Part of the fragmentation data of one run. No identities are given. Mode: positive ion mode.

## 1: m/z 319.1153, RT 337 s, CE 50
57.508	398
59.332	410
94.352	508
95.444	384
103.793	417
105.247	476
174.438	414
176.128	999
250.828	477

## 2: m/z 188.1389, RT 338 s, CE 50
46.937	940
84.040	999
117.925	959
136.876	950

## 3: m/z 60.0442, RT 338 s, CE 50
42.034	15
43.018	363
60.044	999

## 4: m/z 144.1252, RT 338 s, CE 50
58.065	999
72.081	72
84.081	761
102.055	119
144.125	98

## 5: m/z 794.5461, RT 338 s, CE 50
86.096	705
156.045	326
327.079	649
329.888	349
359.114	367
383.139	794
439.206	724
495.266	999
551.330	894
714.786	332

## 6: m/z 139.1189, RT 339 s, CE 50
47.053	96
74.087	160
92.110	999
139.120	39

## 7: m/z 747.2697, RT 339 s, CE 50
189.212	69
497.143	437
498.150	692
525.081	73
557.163	753
616.175	999
669.805	71

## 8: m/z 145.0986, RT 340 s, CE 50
58.065	999
59.068	636
84.081	369
85.084	847

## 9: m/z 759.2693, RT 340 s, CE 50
253.156	42
452.839	48
483.127	97
497.141	336
498.149	556
557.163	851
616.176	999

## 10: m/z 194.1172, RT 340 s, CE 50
58.065	462
107.049	276
135.043	999
194.118	545

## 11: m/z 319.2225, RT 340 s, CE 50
85.028	656
87.055	467
103.119	533
176.128	999
188.022	523

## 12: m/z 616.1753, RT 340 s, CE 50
468.104	49
481.115	22
482.119	60
483.127	118
496.134	31
497.142	383
498.055	24
498.149	608
557.163	584
616.176	999

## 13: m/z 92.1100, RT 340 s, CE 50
44.049	253
47.053	622
74.087	583
92.110	999

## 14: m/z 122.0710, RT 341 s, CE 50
42.032	98
42.034	481
54.034	100
81.045	539
122.071	999

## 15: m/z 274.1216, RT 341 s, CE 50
69.286	337
92.154	340
139.033	999
212.026	339
230.133	446

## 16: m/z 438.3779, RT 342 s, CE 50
50.795	778
55.692	999
58.576	693
63.908	905
72.609	980
114.519	853
115.736	846
120.873	755
146.336	927
152.140	897

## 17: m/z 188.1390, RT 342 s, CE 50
118.065	700
143.073	128
144.081	206
146.060	999

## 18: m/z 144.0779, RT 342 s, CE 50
58.065	999
72.081	74
84.081	763
102.055	123
144.078	77

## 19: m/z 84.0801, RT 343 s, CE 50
42.034	922
84.081	999

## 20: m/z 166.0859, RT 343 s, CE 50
53.830	52
58.065	74
60.295	56
116.460	63
120.081	400
153.542	58
166.084	999

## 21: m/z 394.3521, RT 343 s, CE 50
54.264	983
55.887	902
79.742	940
86.701	986
104.033	948
107.979	895
133.286	999
236.149	958

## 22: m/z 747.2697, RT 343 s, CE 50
305.834	999
386.923	791
470.989	764
557.165	994

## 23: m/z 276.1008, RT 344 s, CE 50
58.532	499
63.929	527
125.898	505
141.661	537
201.087	999
219.539	509
224.698	599

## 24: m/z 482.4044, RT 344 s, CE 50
61.495	564
89.060	999
94.639	748
109.681	544
119.497	597
126.720	642
131.500	649
228.432	632

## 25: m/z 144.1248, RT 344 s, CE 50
58.065	999
84.081	694
102.055	118

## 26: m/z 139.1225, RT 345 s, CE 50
44.049	32
47.053	74
74.087	131
92.110	999
121.040	52
139.123	221

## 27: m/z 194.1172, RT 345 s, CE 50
58.065	219
107.049	206
135.044	999
180.091	88
194.118	500

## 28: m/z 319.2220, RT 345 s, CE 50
52.802	564
53.797	559
54.665	576
73.444	452
88.314	518
147.284	519
151.198	492
173.266	593
176.128	999

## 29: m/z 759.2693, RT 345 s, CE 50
497.143	305
498.149	531
557.164	834
616.175	999
640.674	98

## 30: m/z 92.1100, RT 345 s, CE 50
44.446	380
47.053	617
60.470	347
61.923	367
73.297	370
78.540	450
83.699	438
89.652	377
92.110	999

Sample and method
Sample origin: Homo sapiens (uninfected)
Instrument: Thermo Orbitrap Exploris 240
Health: uninfected
Dose: 41 µM
Time: 12 h
Material: red blood cells
Run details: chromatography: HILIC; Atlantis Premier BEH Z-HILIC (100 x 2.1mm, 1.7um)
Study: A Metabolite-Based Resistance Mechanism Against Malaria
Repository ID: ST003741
